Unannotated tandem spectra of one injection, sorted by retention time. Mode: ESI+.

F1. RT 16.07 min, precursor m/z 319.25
MZ,rel_int
217.173,20
245.066,25
255.183,44
257.060,30
259.048,54
261.053,27
265.206,36
269.123,122
273.090,88
275.233,41
283.102,247
287.051,33
291.167,29
301.131,1000

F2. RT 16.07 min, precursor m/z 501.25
MZ,rel_int
270.884,31
355.079,48
359.121,34
373.244,92
391.056,32
411.243,35
413.100,52
421.200,27
427.054,33
437.378,53
439.229,131
441.311,38
443.156,36
447.092,55
455.200,76
457.201,115
465.145,204
473.094,46
483.070,1000
483.583,56
484.145,59
492.241,36

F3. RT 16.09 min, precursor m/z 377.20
MZ,rel_int
231.156,25
232.140,30
249.136,67
257.051,21
299.008,31
303.070,27
312.208,142
313.118,101
315.248,22
317.215,35
331.090,134
332.190,34
333.126,26
341.114,227
345.143,57
349.135,44
358.243,152
359.123,1000
360.086,42

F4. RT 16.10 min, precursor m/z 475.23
MZ,rel_int
311.185,35
329.018,86
347.111,389
348.186,59
381.172,31
387.382,40
393.406,36
394.959,26
403.154,34
411.116,48
415.216,88
417.233,28
421.302,32
429.136,161
429.979,49
430.889,38
438.169,36
439.111,242
439.957,27
456.169,311
457.137,1000
458.117,105

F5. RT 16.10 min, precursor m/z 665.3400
MZ,rel_int
319.013,45
320.821,44
329.036,59
335.071,57
380.180,58
523.383,48
537.223,58
567.666,54
586.135,51
601.076,46
603.416,69
605.538,47
615.406,51
619.379,156
621.194,75
629.139,368
629.755,51
633.192,73
646.521,46
647.161,1000
648.074,190
655.966,80

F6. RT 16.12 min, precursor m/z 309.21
MZ,rel_int
121.110,34
135.065,31
163.052,86
164.103,24
182.028,163
221.211,28
231.202,25
235.128,28
245.057,25
247.234,30
249.082,81
255.209,29
262.944,121
267.148,43
273.112,142
276.970,64
281.087,66
291.026,1000
292.005,32

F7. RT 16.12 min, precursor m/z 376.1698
MZ,rel_int
121.969,55
284.105,24
312.175,1000
313.180,35
315.117,26
316.298,22
329.172,36
330.057,71
331.271,96
339.255,30
340.207,53
357.207,213
358.154,518
358.810,23
359.344,47

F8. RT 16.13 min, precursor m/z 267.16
MZ,rel_int
179.081,33
185.187,32
193.117,48
203.127,33
205.186,60
207.036,70
209.141,31
221.030,102
225.204,45
231.074,113
239.127,72
249.030,1000
250.120,22
252.031,21

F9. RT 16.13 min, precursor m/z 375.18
MZ,rel_int
205.061,26
247.066,25
293.073,40
297.200,26
300.960,51
311.142,77
312.223,40
313.189,53
314.056,26
315.015,67
315.854,24
328.088,37
329.037,196
330.248,23
331.130,44
332.167,36
333.196,28
339.081,145
347.148,40
356.185,194
357.132,1000
358.106,51

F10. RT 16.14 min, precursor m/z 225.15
MZ,rel_int
123.007,98
137.005,23
147.142,25
151.131,21
152.861,24
165.013,55
169.152,60
179.009,67
181.100,25
182.197,22
183.013,46
189.073,60
193.070,28
197.036,101
206.170,34
207.073,1000

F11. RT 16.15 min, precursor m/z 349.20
MZ,rel_int
221.021,64
271.269,27
285.160,73
287.308,35
289.230,32
291.081,25
293.096,33
303.108,159
304.127,22
305.235,21
307.030,20
313.161,149
321.114,23
330.128,29
331.127,1000
331.807,45

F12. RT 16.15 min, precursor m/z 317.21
MZ,rel_int
159.118,27
189.189,33
215.171,27
219.006,38
232.994,28
239.201,71
241.146,26
243.099,34
253.298,76
255.154,32
257.200,106
259.179,25
261.159,65
267.265,25
271.081,224
273.103,50
275.294,33
281.000,121
285.027,27
289.059,68
299.095,1000
300.069,43

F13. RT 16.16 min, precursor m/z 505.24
MZ,rel_int
331.239,26
343.157,26
357.139,24
369.282,32
380.185,28
389.198,44
398.963,24
405.214,25
414.824,40
423.146,53
429.293,40
433.213,37
441.083,33
443.264,34
447.379,43
451.216,76
459.263,84
460.094,50
469.159,289
477.349,46
487.082,1000
487.939,42

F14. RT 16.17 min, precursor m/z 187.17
MZ,rel_int
83.028,56
87.923,26
94.956,82
97.100,32
131.098,20
142.973,26
145.056,85
151.051,361
155.023,21
159.166,131
169.070,1000
170.037,41
172.022,23

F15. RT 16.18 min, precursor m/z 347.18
MZ,rel_int
174.103,24
214.117,25
259.136,22
268.957,24
273.139,25
283.107,48
285.118,43
287.207,46
288.967,22
293.076,23
301.091,159
302.206,33
303.216,44
311.179,169
319.241,63
328.138,25
329.091,1000
329.971,43

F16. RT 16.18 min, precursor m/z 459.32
MZ,rel_int
239.156,27
247.124,24
297.079,27
327.205,41
331.268,56
332.213,53
334.938,25
371.148,39
379.358,26
395.246,51
397.192,35
398.188,35
399.234,44
405.273,37
413.147,168
414.099,60
415.186,98
417.134,24
423.171,239
427.132,38
441.089,1000
442.315,53

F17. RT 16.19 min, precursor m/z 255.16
MZ,rel_int
139.111,24
159.129,31
163.032,28
169.070,22
180.973,26
183.116,23
193.085,34
195.087,82
196.213,29
199.096,26
209.012,144
210.178,46
211.077,35
213.204,72
219.046,108
222.150,23
223.081,31
227.135,102
235.234,36
237.019,1000
238.020,89
240.271,25

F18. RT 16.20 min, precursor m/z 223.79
MZ,rel_int
121.066,29
125.047,29
139.087,37
149.108,40
152.962,28
161.018,33
162.961,167
164.022,32
164.922,134
176.959,212
178.026,45
179.091,44
180.149,41
181.056,72
182.106,41
182.875,40
186.980,72
195.090,105
196.095,70
205.068,1000
206.030,302
207.032,29

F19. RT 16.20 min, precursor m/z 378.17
MZ,rel_int
122.017,126
256.939,29
260.198,31
285.147,44
296.216,24
312.231,224
313.193,480
314.239,1000
315.184,56
317.021,41
331.242,39
332.059,91
333.020,106
341.200,60
342.089,58
343.038,33
359.041,326
360.116,549
361.019,196

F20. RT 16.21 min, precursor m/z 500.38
MZ,rel_int
291.146,25
320.172,39
360.312,37
366.368,24
373.249,105
393.065,24
403.181,29
425.969,30
436.194,31
437.034,41
438.420,45
440.270,20
454.171,93
455.208,67
456.316,59
457.319,85
464.162,54
464.734,42
465.238,46
468.429,35
482.100,545
483.128,1000

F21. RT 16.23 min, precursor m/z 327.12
MZ,rel_int
221.106,166
235.156,81
237.215,57
239.152,23
247.073,130
249.146,26
262.975,60
265.150,41
267.062,102
281.105,1000
283.120,26
291.079,70
299.129,43
309.117,795
327.124,31

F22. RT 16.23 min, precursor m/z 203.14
MZ,rel_int
93.073,24
104.919,79
119.038,29
133.075,72
143.042,63
144.998,397
146.989,58
156.987,158
159.049,80
161.048,81
174.980,115
185.069,1000

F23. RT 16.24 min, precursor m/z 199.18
MZ,rel_int
71.921,35
73.892,1000
96.977,29
97.959,23
99.912,425
116.994,122
125.044,22
129.137,22
153.083,40
157.041,45
163.084,20
171.147,63
181.015,230
181.953,23

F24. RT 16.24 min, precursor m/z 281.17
MZ,rel_int
165.071,28
175.186,21
179.121,24
205.186,21
217.131,45
218.057,26
221.062,62
223.255,37
225.185,31
235.100,164
236.081,24
237.004,36
239.232,71
245.098,133
249.185,35
253.193,109
263.102,1000
263.960,58

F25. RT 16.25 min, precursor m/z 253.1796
MZ,rel_int
108.974,23
147.038,32
149.142,59
163.208,25
164.982,23
167.097,33
175.010,45
179.031,21
189.200,45
191.051,31
193.079,58
195.122,28
197.063,56
203.215,20
207.081,124
209.141,32
211.169,40
217.142,129
225.111,54
235.133,1000
236.025,25

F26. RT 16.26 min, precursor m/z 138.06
MZ,rel_int
81.979,41
95.053,88
95.941,1000
96.921,159
109.970,288
120.142,280
120.968,166

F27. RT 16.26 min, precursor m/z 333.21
MZ,rel_int
205.087,23
219.160,20
221.030,21
235.227,27
245.181,22
253.079,23
257.287,22
269.167,38
271.235,43
273.173,51
275.148,32
287.112,181
289.145,48
290.977,28
297.078,141
303.210,23
304.962,40
315.072,1000
316.037,45

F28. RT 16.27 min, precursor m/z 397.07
MZ,rel_int
251.049,168
252.035,72
253.265,58
257.223,36
259.107,28
269.166,24
269.806,49
317.267,46
329.337,32
333.133,121
334.165,25
335.253,46
351.234,130
352.170,46
353.350,53
360.206,50
361.084,125
365.007,44
369.270,41
378.219,138
379.004,1000
380.127,33

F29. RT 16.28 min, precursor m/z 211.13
MZ,rel_int
99.022,77
110.030,25
122.980,28
139.148,25
147.155,47
149.039,30
150.059,24
151.072,38
155.090,37
165.074,41
167.985,27
169.045,118
175.031,353
179.018,27
183.062,73
193.050,1000
193.904,26
195.924,34

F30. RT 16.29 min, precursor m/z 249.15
MZ,rel_int
119.038,23
146.994,41
161.105,58
163.040,25
165.081,27
173.136,20
175.210,75
177.185,23
185.122,46
187.208,53
189.094,85
191.106,33
193.001,123
200.155,90
203.126,277
205.059,37
207.117,80
207.826,26
213.127,51
221.038,87
231.027,1000
232.060,24

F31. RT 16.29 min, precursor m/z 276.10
MZ,rel_int
122.157,34
135.949,50
150.034,64
188.138,36
198.167,39
201.865,55
203.968,44
216.210,107
217.111,38
229.064,56
230.146,270
231.128,41
232.106,56
234.147,187
240.259,96
245.306,36
248.060,113
257.288,106
258.061,1000
258.957,81
260.988,72
262.173,78

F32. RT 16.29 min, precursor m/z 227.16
MZ,rel_int
165.093,29
167.102,33
168.136,49
170.895,51
181.028,91
182.121,26
183.129,62
184.163,27
185.022,82
191.079,67
194.989,27
199.038,132
209.008,1000
209.907,45

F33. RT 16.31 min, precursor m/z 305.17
MZ,rel_int
135.084,24
159.079,24
177.124,50
200.997,34
203.128,24
205.018,88
217.143,39
227.200,50
231.163,39
241.195,87
243.163,35
245.135,103
247.026,81
251.057,26
259.100,264
261.148,51
263.013,24
269.092,201
277.128,84
286.134,34
287.039,1000
288.008,31

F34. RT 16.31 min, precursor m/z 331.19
MZ,rel_int
123.012,51
220.947,44
235.022,22
249.238,33
251.198,33
267.121,69
269.218,23
271.238,41
273.187,24
275.180,32
285.159,194
286.187,26
287.189,52
295.137,180
303.075,100
313.062,1000
314.068,24

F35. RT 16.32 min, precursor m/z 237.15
MZ,rel_int
123.040,21
147.142,32
149.092,25
159.177,22
162.996,42
173.087,35
174.912,21
177.043,125
178.079,33
178.957,41
181.108,53
190.989,169
193.082,60
195.127,112
200.998,81
209.114,134
219.056,1000
219.925,36

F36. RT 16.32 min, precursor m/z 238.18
MZ,rel_int
168.063,28
178.158,84
179.041,26
182.200,23
192.083,96
193.124,23
194.144,50
195.053,22
196.102,60
203.123,1000
210.074,100
220.027,793
221.049,63
222.960,42

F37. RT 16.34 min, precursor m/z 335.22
MZ,rel_int
243.071,26
261.002,30
271.182,63
275.151,21
277.102,20
281.155,55
289.105,120
291.118,51
299.191,206
307.149,46
317.082,1000

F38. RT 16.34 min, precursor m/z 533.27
MZ,rel_int
387.161,41
405.206,168
406.114,67
431.320,28
434.240,28
435.462,26
453.085,29
470.252,41
471.265,27
473.380,32
479.315,36
487.179,61
488.100,36
488.929,27
489.439,54
497.082,327
497.886,28
498.422,40
505.348,39
514.039,65
515.102,1000
515.847,283

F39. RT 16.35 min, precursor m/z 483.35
MZ,rel_int
175.007,56
233.029,43
263.156,48
285.352,37
290.968,86
309.291,49
401.220,70
419.099,58
421.237,37
422.268,36
423.231,69
424.418,36
425.328,97
429.129,97
437.058,165
438.114,104
439.239,110
440.129,50
447.176,174
465.129,1000
466.124,218
474.465,52

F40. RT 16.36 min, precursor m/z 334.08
MZ,rel_int
269.254,144
272.042,323
273.037,156
287.022,327
288.060,427
289.049,198
298.187,126
305.127,315
306.165,326
315.182,1000
316.076,951
317.144,208

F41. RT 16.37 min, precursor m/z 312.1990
MZ,rel_int
181.021,30
200.010,73
220.170,34
231.144,40
232.151,90
238.096,32
250.253,123
252.142,89
255.232,40
266.105,148
267.057,812
268.283,41
270.331,35
276.076,140
277.249,114
280.069,92
284.320,91
293.368,43
294.071,1000
295.159,259
300.291,53
301.103,61

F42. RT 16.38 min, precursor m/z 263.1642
MZ,rel_int
145.091,43
146.938,101
158.984,128
160.933,100
163.050,46
173.035,73
175.029,79
185.134,120
187.093,43
189.176,130
199.108,58
203.142,290
205.108,40
207.045,182
217.094,202
219.065,70
220.993,90
227.236,162
231.132,38
235.154,70
245.107,1000
246.069,65

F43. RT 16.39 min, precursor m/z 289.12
MZ,rel_int
189.220,29
203.164,30
213.089,21
215.075,28
225.216,56
227.139,60
229.117,86
231.040,41
243.149,122
245.030,39
247.099,32
253.113,138
257.045,23
261.078,62
269.971,40
271.086,1000
271.923,36

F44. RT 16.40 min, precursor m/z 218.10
MZ,rel_int
95.998,26
126.004,45
137.823,24
161.102,21
167.958,125
172.164,26
174.137,27
175.078,38
175.976,1000
185.966,70
190.070,87
199.179,32
200.039,152

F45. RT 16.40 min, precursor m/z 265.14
MZ,rel_int
161.161,21
165.042,26
177.149,41
186.981,27
190.994,23
201.115,40
205.091,118
207.142,49
209.130,23
219.128,227
220.105,34
221.240,35
222.985,37
229.208,91
237.060,151
247.010,1000
247.958,43

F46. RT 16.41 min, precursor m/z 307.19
MZ,rel_int
209.164,28
223.246,23
231.193,23
233.173,35
243.166,36
245.088,43
247.133,37
249.115,36
261.146,141
263.030,23
265.125,30
268.917,28
271.139,162
279.132,38
289.009,1000
290.207,23

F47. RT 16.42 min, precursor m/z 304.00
MZ,rel_int
146.961,44
150.958,40
185.127,40
230.247,48
239.154,50
240.963,107
243.097,53
244.082,57
245.086,57
247.169,41
256.998,198
258.041,88
259.095,108
261.065,123
267.110,78
267.982,1000
271.094,37
275.164,78
275.974,39
285.144,819
286.030,450
287.160,70

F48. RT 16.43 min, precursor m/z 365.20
MZ,rel_int
201.136,28
219.024,44
237.943,30
267.139,26
273.077,23
283.154,50
287.116,45
289.251,25
292.264,23
301.127,70
303.019,31
305.044,114
307.295,33
319.145,155
320.319,29
321.156,30
329.109,150
333.195,22
336.215,36
346.198,102
347.102,1000
348.126,79

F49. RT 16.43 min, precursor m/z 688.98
MZ,rel_int
452.746,59
524.258,108
529.344,73
549.488,90
574.188,73
583.375,100
606.107,127
609.125,82
625.060,185
627.068,77
636.070,61
643.347,130
644.238,185
645.359,91
652.279,147
653.206,179
654.199,66
656.380,87
669.469,105
670.162,1000
671.067,933
671.981,78

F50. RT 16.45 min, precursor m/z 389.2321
MZ,rel_int
153.007,54
164.957,41
166.014,34
178.992,53
180.088,98
181.003,1000
193.077,113
203.079,26
209.116,754
259.209,83
315.217,24
325.166,33
329.160,27
331.114,21
343.072,51
345.153,45
353.328,61
371.120,462

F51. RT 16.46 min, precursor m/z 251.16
MZ,rel_int
123.007,23
173.176,37
176.993,93
179.006,29
181.000,26
187.132,56
189.108,20
191.125,102
193.027,27
195.140,23
205.069,175
207.108,48
208.091,26
209.055,47
215.063,88
221.207,25
223.128,79
232.039,25
233.100,1000
251.156,143

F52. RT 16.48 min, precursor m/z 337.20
MZ,rel_int
150.991,88
189.035,50
207.112,98
209.079,41
235.092,401
249.067,33
260.993,28
263.132,43
273.111,56
275.165,34
277.125,77
279.097,29
281.036,26
283.126,51
289.346,27
291.068,140
293.155,51
301.154,208
305.093,173
309.101,80
319.093,1000
319.961,48

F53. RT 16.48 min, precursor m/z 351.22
MZ,rel_int
223.026,26
235.121,22
269.158,23
271.088,20
281.102,21
287.221,34
289.153,51
290.985,55
297.051,55
305.076,122
306.270,29
307.272,26
315.015,218
323.169,22
333.074,1000
333.838,67

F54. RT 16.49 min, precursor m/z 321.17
MZ,rel_int
194.138,22
205.159,27
218.968,25
230.993,22
233.115,24
241.102,39
243.054,63
247.144,27
248.974,26
257.136,100
259.134,26
261.149,54
262.974,37
266.998,26
275.040,149
276.273,32
277.028,40
285.187,184
289.156,24
293.223,63
303.075,1000
304.236,31

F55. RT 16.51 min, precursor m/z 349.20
MZ,rel_int
173.010,21
175.025,25
245.187,20
261.125,24
275.225,28
285.093,72
287.171,35
289.043,53
303.115,127
304.122,31
305.215,35
313.079,125
321.077,21
331.075,1000
332.088,58

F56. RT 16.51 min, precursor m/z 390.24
MZ,rel_int
166.025,86
179.084,69
180.046,68
181.027,530
182.063,410
194.160,64
209.091,381
210.167,290
295.932,44
310.211,51
327.019,136
330.175,52
331.346,61
344.182,114
345.068,228
346.254,160
354.096,135
355.053,46
358.190,63
362.273,48
372.142,1000
373.043,413

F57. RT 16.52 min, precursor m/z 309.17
MZ,rel_int
108.981,24
177.110,37
203.109,35
205.161,33
213.127,51
221.027,23
223.031,20
231.067,150
235.109,45
245.069,48
249.024,96
263.089,138
267.027,23
272.997,107
277.165,22
280.938,48
290.125,56
291.087,1000
291.991,33

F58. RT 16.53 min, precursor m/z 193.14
MZ,rel_int
99.979,25
118.926,812
119.984,1000
175.009,69

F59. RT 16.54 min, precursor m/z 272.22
MZ,rel_int
125.980,37
174.082,37
188.212,36
194.040,35
195.842,72
202.154,42
212.045,87
213.084,51
214.083,45
215.241,38
216.015,153
226.173,65
227.163,93
228.039,92
229.195,132
230.169,120
236.236,74
240.144,81
244.302,103
245.167,57
254.089,1000
255.110,366

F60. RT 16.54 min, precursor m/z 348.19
MZ,rel_int
174.122,33
220.078,29
274.222,25
284.305,26
286.127,49
287.125,20
288.082,41
292.132,30
302.023,127
303.069,62
304.173,34
306.250,24
312.073,93
316.281,27
320.061,39
329.117,120
330.154,1000
331.095,112

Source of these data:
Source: Spheciospongia vesparium
MS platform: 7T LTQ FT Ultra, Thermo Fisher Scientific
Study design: Dissolved organic matter in reef seawater was profiled to test how sponge metabolism changes its composition. Seawater entering (inhalant) and exiting (exhalent) two Caribbean sponge species was compared with off reef seawater.
Material: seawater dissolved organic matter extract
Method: reverse phase LC, positive ESI, FT-ICR
Treatment: exhalent seawater
Setting: near-shore hard bottom reef
Project: MetaboLights MTBLS281 - GNPS Sponge exhalent seawater contains a unique chemical profile of dissolved organic matter
